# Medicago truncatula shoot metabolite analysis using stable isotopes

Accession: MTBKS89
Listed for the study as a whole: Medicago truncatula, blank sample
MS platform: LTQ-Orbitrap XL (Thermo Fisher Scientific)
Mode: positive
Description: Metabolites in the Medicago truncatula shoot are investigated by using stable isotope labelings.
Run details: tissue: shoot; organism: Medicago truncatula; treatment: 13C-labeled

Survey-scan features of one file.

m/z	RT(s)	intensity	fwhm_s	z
195.060	433	1.3e5	6	-
111.084	433	1.3e5	6	-
347.148	433	1.2e5	6	-
256.096	433	1.2e5	6	-
166.071	433	1.2e5	6	-
124.040	433	1.2e5	7	-
224.153	435	3.0e5	4	-
223.150	435	2.5e5	4	-
139.072	435	2.4e5	4	-
180.097	435	1.9e5	4	-
219.137	435	1.8e5	6	-
225.157	435	1.8e5	6	-
295.180	435	1.6e5	7	-
278.154	435	1.3e5	7	-
296.184	435	1.3e5	7	-
273.193	436	6.8e5	6	1
135.115	436	6.2e5	6	-
289.188	436	6.0e5	7	1
149.103	436	5.2e5	4	-
278.209	436	5.0e5	6	-
147.096	436	4.5e5	6	-
134.111	436	3.3e5	6	-
277.206	436	3.0e5	6	-
196.147	436	2.7e5	6	-
112.087	436	2.5e5	6	-
294.204	436	2.3e5	6	-
197.151	436	2.1e5	4	-
195.144	436	1.8e5	4	-
279.213	436	1.8e5	4	-
133.108	436	1.5e5	6	-
117.104	436	1.4e5	6	-
191.130	436	1.4e5	6	-
293.201	436	1.4e5	6	-
280.216	436	1.4e5	4	-
294.177	436	1.3e5	8	-
130.087	437	5.7e5	6	-
135.103	437	5.1e5	6	-
133.061	437	3.7e5	51	-
134.100	437	2.6e5	6	-
361.183	437	1.4e5	6	-
295.208	437	1.4e5	6	-
133.097	437	1.3e5	4	-
211.097	439	1.7e5	483	-
430.261	439	1.3e5	7	-
119.090	440	5.6e5	7	-
343.171	446	2.8e5	12	-
346.181	446	2.0e5	13	-
342.168	446	1.6e5	13	-
345.178	448	3.4e5	13	-
344.175	448	3.4e5	13	-
337.151	448	1.6e5	13	-
291.185	450	1.9e5	19	-
263.154	451	1.9e5	22	-
290.182	451	1.8e5	19	-
262.151	451	1.8e5	21	-
208.191	451	1.4e5	279	-
317.122	453	3.3e5	16	-
318.125	453	2.3e5	16	-
260.144	453	2.1e5	22	-
315.115	453	1.7e5	19	-
316.118	455	2.7e5	16	-
288.175	455	1.9e5	19	-
154.061	457	1.8e5	20	-
171.149	459	4.6e5	49	-
235.181	460	1.9e5	281	-
136.071	468	3.8e5	89	-
223.089	496	1.2e5	33	-
195.088	498	6.2e5	13	-
122.100	498	4.7e5	25	-
121.096	498	2.2e5	31	-
155.075	514	3.7e5	25	-
154.072	514	3.0e5	25	-
153.069	514	1.3e5	25	-
195.088	529	6.4e5	20	-
262.160	529	1.7e5	35	-
245.133	529	1.2e5	39	-
137.074	535	5.2e5	37	-
125.986	549	3.1e5	108	-
137.074	566	4.1e5	12	-
319.198	570	4.7e5	50	-
320.201	572	5.4e5	47	1
292.170	572	2.9e5	56	-
318.195	572	2.6e5	47	-
297.126	572	2.3e5	54	-
296.122	572	1.9e5	54	-
291.167	574	2.4e5	58	-
290.163	574	1.4e5	54	-
206.086	578	1.5e5	51	-
207.089	580	6.6e5	49	-
125.986	592	3.3e5	83	-
130.098	598	2.7e5	8	1
135.114	602	2.0e5	14	-
146.092	607	3.1e5	6	-
155.094	607	1.9e5	10	-
150.078	608	1.6e5	10	-
156.098	608	1.6e5	10	-
154.091	608	1.5e5	8	-
130.965	608	1.4e5	69	-
151.109	610	6.1e5	7	-
150.106	610	4.7e5	7	-
149.103	610	2.7e5	7	-
153.068	610	2.0e5	7	-
140.075	610	1.5e5	7	-
139.072	612	5.4e5	5	-
150.059	612	5.2e5	5	-
152.065	612	4.4e5	5	-
138.049	612	3.4e5	5	-
357.101	612	3.2e5	5	-
303.203	612	2.8e5	7	1
137.045	612	2.7e5	5	-
307.152	612	2.5e5	7	-
356.098	612	2.4e5	5	-
295.180	612	2.1e5	5	-
224.153	612	1.9e5	7	-
358.104	612	1.8e5	5	-
294.177	612	1.8e5	5	-
157.071	612	1.7e5	5	-
108.066	612	1.6e5	5	-
296.184	612	1.5e5	7	-
217.130	612	1.5e5	7	-
275.144	612	1.5e5	11	-
278.154	612	1.5e5	7	-
355.094	612	1.3e5	5	-
107.063	612	1.3e5	5	-
316.118	614	6.9e5	7	-
318.125	614	5.4e5	7	-
260.144	614	4.7e5	9	-
263.154	614	4.6e5	9	-
315.115	614	4.3e5	7	-
262.151	614	4.1e5	9	-
259.141	614	2.6e5	9	-
261.147	614	2.5e5	9	-
265.099	614	2.4e5	9	-
157.074	614	2.3e5	7	-
246.127	614	2.3e5	9	-
243.117	614	2.3e5	9	-
314.112	614	2.2e5	7	-
267.106	614	2.0e5	9	-
245.124	614	1.8e5	9	-
158.121	614	1.4e5	5	-
169.080	614	1.3e5	13	-
154.061	615	3.9e5	9	1
137.074	615	3.6e5	26	-
291.185	615	2.3e5	9	-
268.109	615	2.2e5	7	-
288.175	615	2.0e5	9	-
290.182	615	1.9e5	9	-
264.096	615	1.3e5	7	-
238.075	621	1.6e5	12	-
241.085	621	1.5e5	10	-
171.149	625	4.1e5	34	-
326.194	625	1.4e5	13	-
325.191	625	1.3e5	13	-
216.081	647	4.2e5	17	-
215.078	647	4.1e5	17	-
214.075	647	2.4e5	17	-
319.198	647	2.3e5	49	-
220.033	649	3.0e5	17	-
320.201	649	2.7e5	51	-
221.037	649	2.7e5	17	-
219.030	649	1.6e5	17	-
107.070	656	3.5e5	15	1
124.097	656	1.5e5	15	-
129.052	656	1.2e5	15	-
195.088	662	6.9e5	45	-
162.076	662	6.5e5	8	1
171.149	662	4.2e5	104	-
137.074	664	3.4e5	425	-
207.134	664	2.2e5	13	1
184.058	664	1.4e5	13	1
262.160	679	2.8e5	23	-
245.133	679	2.5e5	18	-
267.115	679	2.3e5	18	-
248.143	679	2.1e5	16	-
265.170	679	2.1e5	20	-
247.140	679	1.9e5	16	-
264.166	679	1.9e5	23	-
290.191	679	1.8e5	14	-
261.156	679	1.6e5	23	-
270.125	679	1.6e5	18	-
244.130	679	1.5e5	18	-
269.122	679	1.5e5	18	-
293.201	679	1.4e5	14	-
292.198	679	1.3e5	18	-
266.112	679	1.2e5	24	-
206.086	681	4.2e5	8	-
230.074	687	2.7e5	17	-
229.071	687	1.5e5	15	-
206.086	689	6.0e5	12	-
205.082	689	2.2e5	17	-
113.133	691	1.4e5	309	-
436.343	705	4.1e5	372	-
268.105	716	2.0e5	12	-
267.101	716	2.0e5	12	-
266.098	716	1.3e5	12	-
157.059	718	1.3e5	19	-
217.129	721	6.2e5	11	-
236.101	721	6.1e5	11	-
215.123	721	6.0e5	11	-
169.081	721	5.8e5	13	-
